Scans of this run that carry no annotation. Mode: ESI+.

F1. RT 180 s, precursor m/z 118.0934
strong (>30%): 113.9786 114.8448
medium (5-30%): 90.9657

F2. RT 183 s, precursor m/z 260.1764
strong (>30%): 114.0918 131.1170 197.1282 84.0448 138.0912 155.1190
medium (5-30%): 243.1385 130.0511 198.1336 114.1047 197.1460 176.9860 96.0451 136.9532 115.0892 159.9684 141.9569 132.1235 179.0050 148.9766 155.1311 219.0188 197.1730 118.9427 156.1052 201.0113 244.1471 155.0835

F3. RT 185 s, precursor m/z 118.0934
strong (>30%): 102.0537 92.0508 90.9540

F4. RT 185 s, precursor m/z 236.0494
strong (>30%): 146.0559 176.9859 175.0201 106.9944 134.9895 175.0134 193.0260 125.0017 197.0054
medium (5-30%): 153.9555 158.9728 177.0670 222.9763 175.0520 119.0612 148.0868 179.1078 193.0377 197.1258 131.0514 201.0786 117.9596 130.9760 183.0858 115.9680 134.0492 167.0521 195.9604

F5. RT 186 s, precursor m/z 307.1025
strong (>30%): 84.0448 130.0490 179.0490 235.0213 231.0445 199.0724 84.0525
medium (5-30%): 177.0307 243.0460 257.0775 265.0312 243.0555 233.0722 243.0596 298.0404 140.0163 85.0448 185.0356 199.0893 232.0503 155.0556 244.0495 109.0771 190.0504 233.0588 235.0088 192.9122 215.0564

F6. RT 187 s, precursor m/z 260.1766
strong (>30%): 114.0910 131.1180 197.1269 243.1346 176.9842
medium (5-30%): 155.1187 138.0928 84.0442 198.1313 96.0443 197.1542 156.1178 242.1514 136.9533 159.9730 242.1449 135.9467 137.1077 130.0485 159.9626 114.1121 98.9822 115.0927 98.0647 244.1423 242.1558
weak (<5%): 177.9817 178.0093

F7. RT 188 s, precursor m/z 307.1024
strong (>30%): 84.0442 231.0439 177.0342 130.0497 179.0486 235.0216
medium (5-30%): 257.0749 233.0583 245.0556 243.0418 162.0224 142.0500 232.0521 199.0708 140.0162 85.0398 139.0342 131.0456 236.0236 85.0466 209.0021 185.0413 142.0322 153.0608 143.0456 211.0217 215.0499 235.0449

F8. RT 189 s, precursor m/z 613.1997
strong (>30%): 231.0441 177.0332 484.1140 355.0732
medium (5-30%): 235.0230 199.0707 179.0495 265.0345 595.1494 485.1216 185.0396 485.1258 231.0739 232.0449 484.1494 155.0820 288.0618 356.0778 233.0612 308.0883 131.0443 257.0740 538.1315 357.0696 484.1552 233.0462 486.1263 179.0300

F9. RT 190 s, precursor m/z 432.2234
strong (>30%): 250.1202 121.0771
medium (5-30%): 232.1085 266.1142 430.1799 251.1215 250.1520 186.1039 84.0439 187.0872 104.0487
weak (<5%): 92.0490 122.0800 137.0762

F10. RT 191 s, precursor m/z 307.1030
strong (>30%): 84.0448 231.0444 130.0508 177.0334 235.0208 179.0487
medium (5-30%): 257.0776 131.0461 243.0440 185.0382 85.0397 199.0714 233.0593 291.0675 162.0236 140.0171 211.0205 232.0485 209.0065 233.0400 153.0677 145.0598 116.0161 142.0282 265.0284 288.0696 236.0238 109.0753

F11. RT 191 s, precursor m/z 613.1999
strong (>30%): 231.0443 484.1168 177.0329 355.0723 235.0206
medium (5-30%): 185.0389 179.0477 231.0665 232.0459 485.1166 595.1527 199.0727 538.1310 130.0517 265.0315 131.0441 181.0633 409.0850 155.0814 162.0240 288.0657 233.0451 356.0727
weak (<5%): 355.1007 486.1094 233.0583

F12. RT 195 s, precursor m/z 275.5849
strong (>30%): 176.9858
medium (5-30%): 176.9988 202.9960 158.9747 132.9998 195.0015 236.0311 250.0472 118.9382 153.9604 120.9571 153.9559 178.9843 221.0112 133.0479 128.0596 178.9706 248.0940 154.9644 155.9818 100.9679 128.9603 196.0376 138.0596 188.1222 196.0140 206.0979 219.0188

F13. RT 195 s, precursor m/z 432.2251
strong (>30%): 250.1191 121.0773
medium (5-30%): 232.1109 251.1212 233.1112 233.0940 250.1640
weak (<5%): 84.0454

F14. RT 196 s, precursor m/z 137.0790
strong (>30%): 92.0485
medium (5-30%): 92.0626 135.0578 89.0010 78.0469 105.0352 93.0419 74.9130 122.0784 99.0208

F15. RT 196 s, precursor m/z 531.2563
strong (>30%): 266.1143
medium (5-30%): 267.1179 137.0712 175.0872 203.0809 266.1454 130.0503 249.0871
weak (<5%): 248.1012 84.0465

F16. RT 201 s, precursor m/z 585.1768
strong (>30%): 266.1141 449.0807 420.0977
medium (5-30%): 320.0404 276.0446 585.1711 176.0020 403.0710 172.9741 215.9958 378.0607 131.9713 135.9738 156.9814 458.0970 497.8825 355.9781 130.9672 145.0069 145.9948 160.0071 176.0926 200.9028 253.0299 173.9822 185.0047 498.9385 89.9625

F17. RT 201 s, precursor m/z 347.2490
strong (>30%): 84.0798 216.1365 136.0649 247.0692 269.1180
medium (5-30%): 305.1836 186.1558 281.9160 327.1272 129.1029 172.8875 269.2762 154.1555 218.9622 234.1421 234.1585 249.9855 199.8518 235.0471 266.1129 198.1264 226.9991 347.2519 126.0907 231.0254 293.1369 329.1349 155.1207

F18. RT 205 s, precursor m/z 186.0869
strong (>30%): 112.0754 140.0708
medium (5-30%): 112.0939 179.9791 119.9750 113.0847 140.0941 156.9890 130.9270 131.9712 139.9348 109.9550 116.9724 163.0441 181.9772 148.9786 118.9643 181.9049 146.9916 162.9698 141.8773 142.1126 168.0587 170.1190
weak (<5%): 83.9747 148.9487

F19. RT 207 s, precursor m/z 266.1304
strong (>30%): 137.0712 84.0447 175.0854 120.0448 92.0495 203.0856
medium (5-30%): 130.0495 147.0914 102.0593 93.0541 138.0781 248.1048 121.0522 120.0551 136.0381 121.0597 202.0982 119.0613 221.0903 130.0613 224.0886 231.0859 249.0998 86.0537 85.0470 130.0718 131.0566 170.0790

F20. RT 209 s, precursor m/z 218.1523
strong (>30%): 176.9872 85.0285
medium (5-30%): 100.9697 132.9944 154.9644 158.9764 135.9425 132.9799 199.9937 136.9556 90.9478 194.9951 148.9928 193.9789 130.9787 105.9518 146.9897 88.9635 189.1040 134.9828 162.9796 118.9760 148.8628 151.0523 72.9400 84.0785 114.9810 159.0635

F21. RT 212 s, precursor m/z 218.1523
strong (>30%): 85.0283 176.9817 194.9943 132.9928
medium (5-30%): 177.9865 88.9620 144.1035 130.9852 116.9622 159.0665 153.9584 218.1528 159.0751 84.0855 136.9645 100.9679 107.0846 108.9716 144.0573 169.8276 132.9702 202.1066 132.9561 134.9547 180.9914 113.0619 117.0569 120.9713

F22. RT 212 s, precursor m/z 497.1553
strong (>30%): 479.1224 433.1024 415.1015 451.1208 480.1170 207.0770
medium (5-30%): 461.1019 242.0716 315.0694 387.1104 180.0679 323.1114 416.0955 136.0863 449.3516 190.0377 309.1167 137.0971 197.1133 204.1029 241.1222 361.1202 413.4774 457.1080 224.0542 362.8503 424.2264 428.0312

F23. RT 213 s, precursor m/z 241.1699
strong (>30%): 241.1679 196.1005 141.9573 159.9703 168.0269 143.0869 155.9741 220.0576 110.0626 165.0695 83.9775 207.1277 202.0131
medium (5-30%): 119.8593 121.0741 204.9786 153.9560 211.9473 223.0928 160.9185 163.0753 139.9854 155.0177 217.9915 143.9948 163.1242 185.0463 159.8793

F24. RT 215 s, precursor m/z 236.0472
strong (>30%): 175.0245 125.0045 158.9740 135.9680 176.9849 136.9538 195.0020 113.0635 176.0215 137.0398 148.9898
medium (5-30%): 179.9980 147.0009 149.0571 109.0643 193.0249 139.0217 162.0331 175.0115 177.9889 177.0364 98.9858 131.0093 204.9764 207.0330 186.9273 97.0278 135.9417

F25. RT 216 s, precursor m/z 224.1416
strong (>30%): 165.0519 121.0660 165.0624 91.0557
medium (5-30%): 93.0735 165.0664 120.0556 119.0481 119.0524 105.0437 94.0695 222.1036 80.0489 95.0460 109.1219 173.1271 119.9431 135.0383 152.9945 156.9641 206.0232 144.0536 163.0421 118.0744 154.9815 121.1566 79.0522 93.0818

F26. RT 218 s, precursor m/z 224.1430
strong (>30%): 165.0532 91.0536 93.0683
medium (5-30%): 119.0478 119.0581 165.0700 166.0514 121.0665 103.0529 136.9914 173.9883 81.0670 122.0767 103.0723 122.0665 128.9846 163.9699 78.0468 79.0563 92.0567 202.9672 191.9036 178.1196 147.1178 90.0482 161.0195 153.0021 181.0285

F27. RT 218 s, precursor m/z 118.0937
strong (>30%): 118.0958 105.0366
medium (5-30%): 91.0562 84.9228 76.0475

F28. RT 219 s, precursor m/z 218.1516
strong (>30%): 85.0290 176.9885
medium (5-30%): 148.9906 128.9846 162.9650 130.9789 114.9843 154.9615 190.9981 136.9502 178.9954 102.9496 100.9510 125.0032 100.9741 121.0707 106.9848 147.9899 194.9951 128.0700 147.0065 197.0355 174.0266 89.9407 199.9947 200.0206 133.0197 132.9949

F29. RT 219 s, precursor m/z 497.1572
strong (>30%): 451.1154 479.1172 415.0990 196.0603 180.0657 433.1034
medium (5-30%): 212.9781 161.0467 444.1229 176.9733 374.9311 402.1353 434.1208 343.8995 387.0966 402.9216 98.0649 236.0974 277.1121 288.0899 157.0120 171.0266 140.0054 480.1479 243.1040 264.0964 319.8092 342.1445

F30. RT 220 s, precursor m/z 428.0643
strong (>30%): 136.0677 348.0718 136.0611
medium (5-30%): 374.3534 262.0455 285.9166 371.0788 223.0425 291.1039 356.8190 181.0553 348.1424 172.9439 183.0029 227.1375 247.9228 132.9561 220.1099 227.0475 302.9866 230.0701 238.1057 272.8778 283.0326 309.0279 174.0428 194.9417 244.0860

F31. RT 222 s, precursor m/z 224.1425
strong (>30%): 165.0552 93.0695 91.0560 121.0655
medium (5-30%): 103.0544 91.0796 94.0725 107.9958 77.0520 161.9747 163.0851 205.0290 107.1084 140.9888 107.0514 174.0569 80.0503 96.0456 118.9393 178.0624 96.0696 120.0521 189.9765 119.0461 122.0682 94.0428 132.0381 168.9549

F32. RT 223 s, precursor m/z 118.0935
strong (>30%): 103.0412 77.0600 106.0259

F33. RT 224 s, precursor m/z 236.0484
strong (>30%): 176.9845 158.9758
medium (5-30%): 125.0032 163.9700 107.9736 176.0418 147.0621 95.0654 133.0726 148.0160 175.0216 177.9909 100.9710 105.1246 135.9524 158.1054 93.0670 149.0571 161.0933 177.0323 194.9908 133.0603 199.9990 202.9999 150.0568 90.9453 125.0152 218.1520

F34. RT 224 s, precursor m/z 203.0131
strong (>30%): 136.9523 131.9773 118.9409
medium (5-30%): 114.0586 186.1119 184.9630 84.0420 141.9757 154.9663 88.9491 114.0390 181.9792 128.9829 138.9081 159.9683 160.9690 118.9510 132.9932 162.9854 201.0829 117.9613 141.9593 100.0762 163.9739 114.9153 132.1084 126.9137 79.9681

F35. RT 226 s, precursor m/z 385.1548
strong (>30%): 136.0637 88.0212 250.0762 134.0262
medium (5-30%): 134.0473 137.0649 285.9580 186.0597 216.0565 311.9113 136.0166 302.8934 365.2015 354.0484 202.1066 232.0549 248.9241 314.0454 90.9015 299.8850 332.9004 96.0831 208.9493 229.0611 272.8500 290.0654 244.8615 370.9431

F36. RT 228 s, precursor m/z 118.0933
strong (>30%): 105.0367 97.9770 72.9374 73.9384 86.0154
medium (5-30%): 102.9697

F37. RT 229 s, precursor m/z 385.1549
strong (>30%): 136.0618 134.0280 88.0219
medium (5-30%): 250.0721 251.0769 137.0643 347.1938
weak (<5%): 143.0338

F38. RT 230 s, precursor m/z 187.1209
strong (>30%): 169.1006 109.0638
medium (5-30%): 170.1004 86.9493 83.0821 130.9672 126.0958 155.0749 136.9592 169.1161 116.9724 127.0724 132.0398 168.0488 140.0597 82.0721 135.9702 118.9693 132.9667 109.0787 81.0698 107.8591 169.9353 151.9152

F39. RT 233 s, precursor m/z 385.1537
strong (>30%): 136.0625 134.0271
medium (5-30%): 136.0762 88.0218 250.0716 134.0408
weak (<5%): 137.0739

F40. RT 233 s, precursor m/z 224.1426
strong (>30%): 165.0564 91.0537 93.0696
medium (5-30%): 121.0653 224.1434 163.0459 93.0847 119.0461 149.0272 206.1199 132.0433 166.0544 196.9839 197.1558 189.0345 176.0316 176.9896 94.0754 136.0613 180.9873 153.0191 97.0277 191.2256 155.1169 208.1136 79.0563 135.0489 178.9992

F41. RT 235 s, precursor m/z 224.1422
strong (>30%): 165.0555 91.0555 93.0694
medium (5-30%): 121.0707 222.1119 166.0642 103.0638 141.0379 185.0859 103.0536 122.0750 174.0287 206.1264 90.9467 107.0498 178.1237 91.0373 94.0769 90.0453 130.9672 81.0312 83.0039 163.0402 135.0418 143.0650 198.9936 119.0511 122.0614

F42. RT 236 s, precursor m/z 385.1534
strong (>30%): 136.0624 134.0275
medium (5-30%): 88.0223 250.0718 137.0667
weak (<5%): 268.1494 326.9002

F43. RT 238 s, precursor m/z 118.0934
strong (>30%): 82.8896 93.0331

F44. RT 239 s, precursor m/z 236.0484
strong (>30%): 124.9999 176.9841 90.9453 193.0289 118.9388 152.9945
medium (5-30%): 158.9187 211.9440 179.0115 195.0015 179.0709 153.0116 154.9644 174.9751 93.0582 159.9683 181.0408 193.9810 175.1391 109.0995 119.9884 175.9890 219.0460 229.0935 130.9812 134.9475 177.9828 131.0408

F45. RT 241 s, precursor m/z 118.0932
strong (>30%): 118.0936 107.9974 105.0383 107.9465
medium (5-30%): 100.9925

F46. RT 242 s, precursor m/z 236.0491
strong (>30%): 176.9843
medium (5-30%): 175.0287 158.9760 193.0316 117.9587 135.9684 190.0652 229.0356 90.9482 181.9668 88.9057 152.9983 176.0580 195.0721 125.0117 131.0618 134.9920 195.0357 175.1107 203.0915 97.0097 177.0120 113.0896 145.0880 229.1121 165.9617 78.9950 108.9588

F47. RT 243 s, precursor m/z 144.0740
strong (>30%): 98.0601
medium (5-30%): 86.0608 98.0695 99.0634 127.0413 128.9516 115.9498 125.0682 116.9708 118.9426 113.9638 76.8760 119.9900 103.1018
weak (<5%): 115.9910 137.8168

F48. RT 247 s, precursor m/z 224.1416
strong (>30%): 165.0574 91.0536 93.0695 121.0648 119.0503
medium (5-30%): 91.0635 165.0894 195.0849 162.0097 157.0926 95.0445 89.0371 105.0446 178.1135 92.0611 152.0700 106.0669 136.9556 80.0571 166.0603 213.0496 77.0345 77.0573 121.0151 79.0536 148.1334 186.0848 103.0568

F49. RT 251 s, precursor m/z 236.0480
strong (>30%): 176.9833 125.0013 97.0081 135.9703 197.0042 179.0721 193.0909
medium (5-30%): 101.0541 89.0371 105.0775 165.0282 79.0604 153.9541 124.0943 123.1140 148.9917 177.9889 153.0021 197.1021 190.0863 90.9482 167.0085 202.9563 117.0602 148.0160 149.0235 190.9970 106.9896

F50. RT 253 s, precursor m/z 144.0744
strong (>30%): 98.0596
medium (5-30%): 99.0629

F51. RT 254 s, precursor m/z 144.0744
strong (>30%): 98.0604
medium (5-30%): 99.0655
